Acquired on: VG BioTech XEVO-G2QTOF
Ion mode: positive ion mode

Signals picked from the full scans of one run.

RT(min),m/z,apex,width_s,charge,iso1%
3.37,158.961,1.4e3,40,-,-
3.38,191.141,4.7e2,3,-,-
3.39,209.153,1.8e3,4,1,17
3.39,427.175,4.8e2,3,-,-
3.39,186.957,4.4e2,2,-,-
3.39,227.166,4.1e2,3,-,-
3.40,425.080,4.5e2,2,-,-
3.41,207.065,1.2e3,3,1,13
3.41,225.077,5.8e2,2,-,-
3.46,207.138,2.2e3,3,1,18
3.48,425.155,4.9e2,3,-,-
3.49,233.084,9.3e2,3,-,-
3.53,235.180,3.4e4,4,1,18
3.58,186.957,4.2e2,5,-,-
3.61,235.182,1.1e3,2,-,-
3.62,224.163,4.0e2,2,-,-
3.64,141.092,5.0e2,1,-,-
3.64,325.068,4.1e2,4,-,-
3.64,377.121,1.4e3,2,-,-
3.65,159.045,3.9e2,4,-,-
3.66,343.077,4.4e2,4,1,26
3.66,177.054,3.8e2,3,-,-
3.68,130.963,3.7e2,3,-,-
3.69,455.134,5.3e2,3,1,27
3.70,186.957,3.9e2,6,-,-
3.70,373.068,5.5e2,5,-,-
3.71,343.085,4.0e2,1,-,-
3.73,111.020,5.7e2,2,-,-
3.75,933.261,7.4e2,7,1,66
3.76,224.164,4.2e3,4,1,19
3.83,186.958,4.4e2,5,-,-
3.84,110.020,4.0e2,5,-,-
3.87,130.967,5.5e2,4,-,-
3.91,611.161,3.6e4,3,1,30
3.91,303.050,1.3e4,3,1,15
3.91,465.103,8.9e3,3,1,22
3.91,449.108,9.2e2,4,-,-
3.91,301.035,4.9e2,4,-,-
3.91,649.118,3.8e2,5,-,-
3.94,363.140,5.8e2,3,-,-
3.96,325.113,9.5e2,4,-,-
3.97,593.369,9.9e2,5,-,-
3.97,206.080,4.0e2,4,-,-
3.98,755.422,1.6e3,5,1,51
4.03,111.021,5.7e2,2,-,-
4.03,756.432,5.7e2,1,-,-
4.05,593.366,4.1e2,2,-,-
4.05,186.955,3.8e2,6,-,-
4.06,111.019,5.8e2,6,-,-
4.06,755.435,4.3e2,4,-,-
4.06,182.190,1.3e3,3,1,13
4.09,595.167,1.2e4,3,1,25
4.11,597.155,4.6e2,3,-,-
4.14,193.159,8.7e2,4,-,-
4.18,287.055,1.7e4,3,1,13
4.18,449.107,1.4e4,3,1,21
4.18,433.112,9.3e2,6,1,26
4.19,595.166,3.6e4,3,1,30
4.19,633.116,6.0e2,7,-,-
4.21,633.125,4.4e2,6,-,-
4.24,595.384,1.6e3,6,1,45
4.24,811.310,4.0e2,2,1,43
4.25,757.437,1.3e3,6,1,40
4.25,325.114,6.5e2,3,-,-
4.27,449.113,4.7e2,2,-,-
4.27,287.058,6.2e2,2,-,-
4.28,209.159,4.1e2,3,-,-
4.28,254.155,1.2e3,4,1,26
4.28,236.143,8.6e2,3,-,-
4.29,371.206,4.2e2,3,-,-
4.29,583.218,4.1e2,3,-,-
4.33,141.091,4.0e2,5,-,-
4.36,371.214,3.9e2,3,-,-
4.36,191.143,2.5e3,3,1,16
4.36,209.154,1.4e3,3,-,-
4.36,169.084,3.9e2,4,-,-
4.37,133.101,1.1e3,3,-,-
4.37,137.095,4.6e2,3,-,-
4.38,371.208,5.6e2,3,-,-
4.43,357.099,5.4e2,2,1,17
4.45,169.977,4.3e2,14,-,-
4.45,251.126,4.1e2,1,-,-
4.47,130.967,4.5e2,7,-,-
4.48,191.144,1.2e3,4,-,-
4.51,133.101,4.4e2,3,-,-
4.51,576.302,4.3e2,2,-,-
4.52,211.169,2.5e3,3,-,-
4.52,411.181,7.8e2,4,-,-
4.53,373.222,1.6e3,3,1,19
4.53,135.117,4.6e2,3,1,13
4.53,193.159,1.7e3,3,1,18
4.53,175.148,5.2e2,3,-,-
4.55,624.287,5.8e2,3,-,-
4.56,159.065,4.0e2,1,-,-
4.59,159.067,5.5e2,3,-,-
4.60,608.291,5.8e3,3,1,35
4.60,590.280,2.7e3,5,1,33
4.61,422.197,3.9e2,3,-,-
4.67,741.444,2.0e3,4,1,46
4.67,325.117,7.1e2,2,-,-
4.67,802.814,4.6e2,3,-,-
4.67,649.219,3.7e2,2,-,-
4.68,580.394,4.0e2,4,-,-
4.70,737.333,4.3e2,2,-,-
4.70,533.219,4.2e2,1,-,-
4.71,533.228,4.6e2,2,-,-
4.71,325.118,4.5e2,2,-,-
4.72,551.239,6.2e2,4,-,-
4.73,407.258,4.6e2,3,1,37
4.74,495.165,6.4e2,2,1,17
4.74,191.144,1.0e3,3,-,-
4.74,439.199,7.3e2,2,-,-
4.76,457.213,9.6e2,2,-,-
4.76,209.154,4.8e2,3,-,-
4.77,608.292,4.4e2,3,-,-
4.78,110.020,4.4e2,6,-,-
4.78,741.436,5.0e2,1,-,-
4.78,609.367,4.7e2,2,-,-
4.79,325.114,4.5e2,2,-,-
4.79,169.086,1.1e3,4,-,-
4.80,453.264,4.1e2,1,-,-
4.80,569.246,4.5e2,3,-,-
4.81,606.280,4.5e2,1,-,-
4.81,438.196,4.8e2,2,-,-
4.83,130.966,3.8e2,7,-,-
4.83,169.978,4.3e2,1,-,-
4.84,569.240,4.8e2,2,1,33
4.84,592.293,5.6e2,3,1,33
4.85,207.158,5.6e2,5,-,-
4.85,191.144,4.1e2,4,-,-
4.87,175.147,4.7e2,3,-,-
4.88,459.224,4.2e3,3,1,17
4.88,193.159,1.1e3,3,-,-
4.88,175.150,3.8e2,3,-,-
4.89,211.170,1.9e3,4,1,11
4.89,193.157,9.2e2,4,-,-
4.89,497.177,6.8e2,3,-,-
4.96,378.659,7.1e2,3,2,70
4.97,810.348,1.3e4,3,1,42
4.97,606.268,9.8e2,3,1,32
4.97,169.085,9.6e2,6,-,-
4.97,378.664,6.3e2,4,-,-
4.97,792.338,5.7e2,4,1,39
4.97,794.348,4.7e2,2,-,-
4.97,813.362,3.8e2,3,-,-
4.98,169.087,1.2e3,3,-,-
4.98,438.193,1.1e3,3,-,-
4.98,420.182,4.0e2,2,-,-
4.99,535.235,5.8e2,4,-,-
4.99,626.284,5.4e2,3,1,40
4.99,327.234,5.1e2,4,-,-
4.99,423.286,5.1e2,5,-,-
5.00,423.292,5.4e2,5,-,-
5.01,753.332,8.3e2,4,1,25
5.04,675.341,1.0e3,3,1,33
5.05,130.965,4.9e2,3,-,-
5.05,756.447,4.9e2,3,-,-
5.06,432.352,4.2e2,1,-,-
5.06,737.334,3.9e2,2,-,-
5.06,207.669,4.1e2,2,-,-
5.07,551.232,6.0e2,3,1,33
5.07,756.461,4.7e2,2,1,30
5.08,381.133,3.7e2,2,-,-
5.08,533.217,9.9e2,3,1,23
5.11,130.965,4.3e2,5,-,-
5.13,254.154,4.5e2,3,-,-
5.17,111.019,9.2e2,5,-,-
5.17,169.974,4.5e2,1,-,-
5.19,572.271,5.2e2,2,-,-
5.19,110.020,5.0e2,5,-,-
5.20,112.017,4.3e2,12,-,-
5.20,611.387,4.5e2,5,-,-
5.20,611.375,4.6e2,4,1,49
5.21,449.324,6.1e2,2,1,30
5.25,608.289,2.1e4,3,1,33
5.25,422.200,1.2e4,4,1,24
5.25,590.279,9.9e3,4,1,37
5.25,301.181,1.1e3,4,-,-
5.25,122.028,9.4e2,4,-,-
5.26,169.086,3.1e3,6,-,-
5.28,794.354,4.4e4,4,1,44
5.28,776.343,2.5e3,3,1,31
5.28,379.671,9.6e2,5,-,-
5.28,371.163,7.1e2,5,-,-
5.28,125.096,5.2e2,7,-,-
5.28,348.668,4.5e2,6,-,-
5.30,609.271,1.5e3,3,-,-
5.30,388.678,3.9e2,5,-,-
5.34,567.230,5.6e2,6,-,-
5.35,551.240,7.2e2,5,-,-
5.35,283.168,3.8e2,6,-,-
5.38,737.331,1.0e4,4,1,36
5.38,583.221,2.2e3,4,-,-
5.38,739.317,4.4e2,5,-,-
5.38,584.216,4.1e2,5,-,-
5.38,342.155,3.8e2,4,-,-
5.39,170.089,3.8e2,10,-,-
5.41,707.361,8.5e2,3,1,37
5.41,558.290,5.6e2,3,-,-
5.42,767.387,1.4e3,2,-,-
5.43,441.300,2.3e3,4,1,30
5.43,442.299,8.5e2,3,1,14
5.43,784.409,4.5e2,3,-,-
5.45,796.371,6.1e2,3,-,-
5.48,406.204,6.0e2,2,1,28
5.48,143.069,4.3e2,4,-,-
5.49,592.294,1.7e3,3,-,-
5.49,551.230,6.9e2,4,1,21
5.49,574.287,4.7e2,3,-,-
5.49,533.220,1.4e3,4,1,26
5.50,407.257,1.7e3,4,1,32
5.50,435.252,5.2e2,2,1,28
5.50,592.285,9.1e2,3,-,-
5.50,453.264,4.5e2,2,-,-
5.50,409.168,4.4e2,5,-,-
5.51,560.300,4.8e2,4,-,-
5.56,567.217,4.0e2,4,-,-
5.57,565.211,2.2e3,5,-,-
5.57,547.200,1.1e3,7,1,26
5.57,1103.489,4.9e2,5,1,69
5.59,169.086,1.8e4,6,1,9
5.59,583.222,1.6e4,5,1,29
5.59,1201.457,7.9e3,5,1,60
5.59,503.264,4.9e3,5,1,24
5.59,485.253,4.0e3,5,1,35
5.59,125.096,2.7e3,5,1,7
5.59,123.080,2.1e3,6,1,9
5.59,1121.490,1.7e3,5,1,54
5.59,467.242,1.4e3,5,1,26
5.59,449.232,9.1e2,5,1,30
5.59,1085.471,6.0e2,5,1,85
5.59,566.224,4.2e2,9,-,-
5.59,504.283,4.1e2,6,-,-
5.60,397.132,7.0e2,5,-,-
5.60,639.190,4.3e2,6,1,39
5.63,595.241,9.2e2,4,-,-
5.67,423.286,4.1e2,3,-,-
5.67,110.019,4.1e2,6,-,-
5.67,721.331,5.7e2,5,-,-
5.68,583.211,5.3e2,2,-,-
5.68,594.313,7.2e2,3,-,-
5.70,548.322,6.5e2,2,1,38
5.70,299.163,3.8e2,3,-,-
5.70,1005.525,1.1e3,3,1,60
5.70,520.288,1.1e3,3,1,30
5.70,433.330,8.9e2,3,1,28
5.70,486.255,8.8e2,4,-,-
5.70,541.222,7.0e2,4,1,38
5.71,415.321,5.1e2,2,1,28
5.71,1006.510,3.9e2,3,-,-
5.72,595.385,6.1e2,3,-,-
5.74,548.326,6.2e2,3,-,-
5.74,441.297,5.7e2,3,-,-
5.78,111.020,9.7e2,12,-,-
5.79,158.961,8.0e2,11,-,-
5.86,567.226,3.6e4,9,1,32
5.86,169.086,2.5e4,9,1,10
5.86,1169.466,2.0e4,7,1,63
5.86,531.205,6.4e3,6,1,25
5.86,1071.500,3.9e3,5,1,63
5.86,469.259,3.9e3,7,1,29
5.86,123.080,2.6e3,9,-,-
5.86,1053.489,2.4e3,5,1,57
5.86,1151.455,2.2e3,8,1,67
5.86,487.270,1.9e3,8,1,31
5.86,451.250,1.9e3,7,1,30
5.86,433.238,1.5e3,10,-,-
5.86,1133.447,1.3e3,7,-,-
5.86,283.168,7.1e2,6,-,-
5.86,1169.971,5.1e2,4,1,39
5.89,549.215,3.6e3,9,1,31
5.89,125.096,3.6e3,10,-,-
5.89,1090.509,3.3e3,7,-,-
5.89,381.139,1.4e3,10,1,20
5.89,1035.486,1.3e3,5,-,-
5.89,433.234,7.6e2,10,-,-
5.89,415.227,6.4e2,8,-,-
5.89,602.261,6.3e2,10,-,-
5.89,301.180,4.5e2,7,-,-
5.91,623.190,5.6e2,10,-,-
5.91,602.273,4.7e2,11,-,-
6.01,548.330,4.8e2,3,-,-
6.03,485.253,1.4e3,3,1,26
6.03,548.323,3.9e2,4,-,-
6.04,485.261,5.8e2,3,1,51
6.04,520.293,5.2e2,2,-,-
6.08,158.961,8.3e2,15,-,-
6.14,283.168,4.2e2,4,-,-
6.18,226.180,9.2e2,3,-,-
6.18,171.101,2.2e3,4,-,-
6.19,569.242,1.1e3,4,1,35
6.19,551.226,6.1e2,2,-,-
6.19,567.218,5.2e2,2,-,-
6.19,567.236,4.1e2,4,-,-
6.23,535.242,6.5e2,4,1,18
6.24,552.235,7.2e2,5,1,38
6.25,125.096,9.2e2,4,-,-
6.25,123.080,7.1e2,5,-,-
6.25,586.271,3.7e2,3,1,25
6.26,169.086,4.7e3,5,1,10
6.26,551.232,1.9e3,5,-,-
6.26,170.087,4.8e2,5,-,-
6.26,471.276,8.3e2,5,1,33
6.38,158.961,7.8e2,21,-,-
6.39,451.247,4.6e2,2,-,-
6.44,515.211,1.1e3,3,1,36
6.50,110.020,4.2e2,5,-,-
6.51,453.258,3.9e2,3,-,-
6.52,435.255,1.1e3,4,1,26
6.54,171.101,1.1e3,5,-,-
6.55,471.276,6.6e2,2,-,-
6.56,184.985,3.8e2,4,-,-
6.66,533.221,5.7e2,3,-,-
6.66,551.228,5.2e2,3,-,-
6.66,110.020,4.4e2,2,-,-
6.70,423.290,1.2e3,2,1,36
6.70,689.346,5.0e2,3,-,-
6.72,749.378,6.1e2,3,1,61
6.74,184.985,4.3e2,4,-,-
6.82,453.256,3.8e2,2,-,-
6.82,437.270,4.3e2,5,-,-
6.84,267.173,3.9e2,3,-,-
6.86,158.964,5.0e2,8,-,-
6.88,973.530,2.0e4,5,1,59
6.88,469.257,1.6e4,6,1,31
6.88,169.085,9.6e3,6,1,9
6.88,283.169,6.5e3,6,1,25
6.88,301.180,4.5e3,6,1,28
6.88,1011.485,4.3e3,5,1,55
6.88,433.236,2.4e3,7,-,-
6.88,525.225,2.3e3,6,1,24
6.88,504.294,2.2e3,7,1,20
6.88,265.158,1.9e3,7,-,-
6.88,532.327,1.6e3,8,1,30
6.88,123.081,1.3e3,6,1,10
6.88,758.363,1.0e3,5,-,-
6.88,955.519,5.7e2,5,-,-
6.88,415.227,5.5e2,5,1,39
6.88,516.229,5.4e2,5,-,-
6.88,282.605,5.0e2,7,-,-
6.88,1013.469,5.0e2,5,-,-
6.90,451.249,1.8e3,5,-,-
6.90,283.605,1.7e3,5,2,33
6.90,125.095,1.4e3,7,-,-
6.90,995.511,9.8e2,5,-,-
6.90,515.231,8.1e2,5,-,-
6.90,304.119,5.8e2,5,-,-
6.97,158.153,5.0e2,4,-,-
7.00,435.251,5.5e2,2,-,-
7.21,451.248,1.1e3,5,1,33
7.21,514.317,7.6e2,5,-,-
7.21,415.226,7.0e2,3,-,-
7.22,486.286,8.5e2,4,-,-
7.22,433.238,2.6e3,4,1,26
7.22,507.213,9.5e2,4,-,-
7.23,415.235,4.8e2,4,-,-
7.24,451.257,6.3e2,2,-,-
7.25,507.205,3.7e2,3,-,-
7.31,158.961,7.1e2,7,-,-
7.37,435.249,6.1e2,2,-,-
7.38,311.201,5.7e2,4,-,-
7.38,267.174,4.0e2,4,-,-
7.39,435.255,1.2e3,3,1,30
7.41,453.260,4.0e2,4,-,-
7.42,149.023,1.5e3,4,1,8
7.44,177.054,1.8e3,4,1,12
7.50,158.960,5.8e2,7,-,-
7.50,110.019,5.0e2,2,-,-
7.50,242.284,3.9e2,5,-,-
7.58,497.268,3.8e2,4,-,-
7.58,184.985,3.9e2,9,-,-
7.70,172.170,5.5e2,3,-,-
7.85,158.961,5.3e2,10,-,-
7.94,453.262,7.1e2,2,1,38
7.95,169.086,9.1e2,3,-,-
7.95,453.267,8.7e2,4,1,31
7.95,516.331,6.1e2,3,-,-
7.95,488.299,5.4e2,3,1,32
7.95,267.178,4.2e2,2,-,-
7.96,285.185,8.2e2,3,1,28
7.96,509.229,4.9e2,3,1,39
8.21,158.962,9.4e2,1,-,-
8.21,184.986,4.8e2,11,-,-
8.24,158.961,7.3e2,2,-,-
8.24,184.984,5.8e2,4,-,-
8.33,224.163,3.9e2,4,-,-
8.51,518.325,3.9e2,2,-,-
8.57,90.506,4.5e2,4,-,-
8.59,139.987,4.7e2,1,-,-
8.65,184.985,5.3e2,10,-,-
8.79,224.165,4.0e2,3,-,-
9.03,90.506,5.2e2,5,-,-
9.06,110.020,3.7e2,2,-,-
9.06,224.164,4.9e2,4,-,-
9.12,520.342,1.4e3,3,-,-
9.14,224.165,3.8e2,4,-,-
9.14,521.345,3.7e2,5,-,-
9.15,111.521,4.5e2,3,-,-
9.17,520.344,5.6e2,1,-,-
9.29,139.987,3.8e2,2,-,-
